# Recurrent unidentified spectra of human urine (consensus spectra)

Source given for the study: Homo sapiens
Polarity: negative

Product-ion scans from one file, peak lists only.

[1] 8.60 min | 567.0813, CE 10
peaks = [(567.079, 1.00), (187.007, 0.81), (391.047, 0.33), (188.011, 0.06), (385.022, 0.06)]

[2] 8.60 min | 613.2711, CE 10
peaks = [(295.140, 1.00), (613.269, 0.02)]

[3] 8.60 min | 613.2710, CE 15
peaks = [(295.140, 1.00), (241.119, 0.03)]

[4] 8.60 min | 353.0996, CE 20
peaks = [(295.140, 1.00), (353.099, 0.57), (223.061, 0.05), (307.014, 0.05), (177.019, 0.05), (191.056, 0.03), (113.024, 0.02)]

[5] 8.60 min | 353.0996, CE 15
peaks = [(353.099, 1.00), (295.140, 0.24), (307.014, 0.03), (223.061, 0.02), (177.019, 0.02), (191.056, 0.02), (113.024, 0.01), (179.035, 0.01), (263.102, 0.01), (88.988, 0.01), (309.029, 0.01)]

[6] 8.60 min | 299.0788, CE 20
peaks = [(241.120, 1.00), (145.062, 0.48), (137.024, 0.09), (299.078, 0.06), (219.066, 0.05), (127.051, 0.03), (223.109, 0.03), (208.975, 0.03)]

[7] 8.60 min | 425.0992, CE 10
peaks = [(379.092, 1.00), (425.098, 0.28), (379.067, 0.06), (335.039, 0.04), (175.025, 0.02)]

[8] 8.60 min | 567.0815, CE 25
peaks = [(187.007, 1.00), (391.047, 0.03)]

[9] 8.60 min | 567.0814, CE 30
peaks = [(187.007, 1.00)]

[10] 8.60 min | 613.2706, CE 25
peaks = [(295.140, 1.00)]

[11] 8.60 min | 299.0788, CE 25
peaks = [(145.062, 1.00), (241.120, 0.46), (127.051, 0.08), (219.066, 0.07), (137.024, 0.04), (223.109, 0.03)]

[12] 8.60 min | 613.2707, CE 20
peaks = [(295.140, 1.00), (241.120, 0.03)]

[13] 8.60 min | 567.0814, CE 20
peaks = [(187.007, 1.00), (391.047, 0.12), (385.022, 0.03)]

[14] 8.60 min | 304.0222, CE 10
peaks = [(304.022, 1.00), (224.065, 0.79), (223.061, 0.10), (174.956, 0.07), (260.032, 0.07), (96.960, 0.06)]

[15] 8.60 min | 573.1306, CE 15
peaks = [(187.007, 1.00)]

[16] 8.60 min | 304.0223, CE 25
peaks = [(224.065, 1.00), (209.041, 0.18), (223.061, 0.13), (174.956, 0.09), (180.075, 0.06), (96.960, 0.04), (208.038, 0.04), (146.961, 0.03), (79.957, 0.03), (165.051, 0.03)]

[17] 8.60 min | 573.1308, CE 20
peaks = [(187.007, 1.00)]

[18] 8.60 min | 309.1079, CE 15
peaks = [(241.120, 1.00), (145.062, 0.12), (309.108, 0.02)]

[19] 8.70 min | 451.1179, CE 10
peaks = [(451.116, 1.00), (187.007, 0.85)]

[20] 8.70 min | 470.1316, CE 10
peaks = [(470.131, 1.00), (241.120, 0.01)]

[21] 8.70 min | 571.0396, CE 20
peaks = [(535.062, 1.00), (571.039, 0.70), (536.065, 0.14), (319.066, 0.06), (433.030, 0.03), (96.959, 0.02)]

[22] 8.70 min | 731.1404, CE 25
peaks = [(187.007, 1.00), (422.103, 0.03)]

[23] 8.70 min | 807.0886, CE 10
peaks = [(397.004, 1.00), (187.007, 0.07)]

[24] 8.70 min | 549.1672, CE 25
peaks = [(187.007, 1.00)]

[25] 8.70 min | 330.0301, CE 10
peaks = [(330.029, 1.00), (250.072, 0.10)]

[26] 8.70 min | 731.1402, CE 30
peaks = [(187.007, 1.00), (107.050, 0.04), (422.103, 0.02)]

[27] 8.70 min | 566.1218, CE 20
peaks = [(187.007, 1.00)]

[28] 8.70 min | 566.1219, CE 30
peaks = [(187.007, 1.00)]

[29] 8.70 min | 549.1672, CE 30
peaks = [(187.007, 1.00), (107.050, 0.03)]

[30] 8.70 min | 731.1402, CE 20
peaks = [(187.007, 1.00), (543.123, 0.04), (422.103, 0.02)]
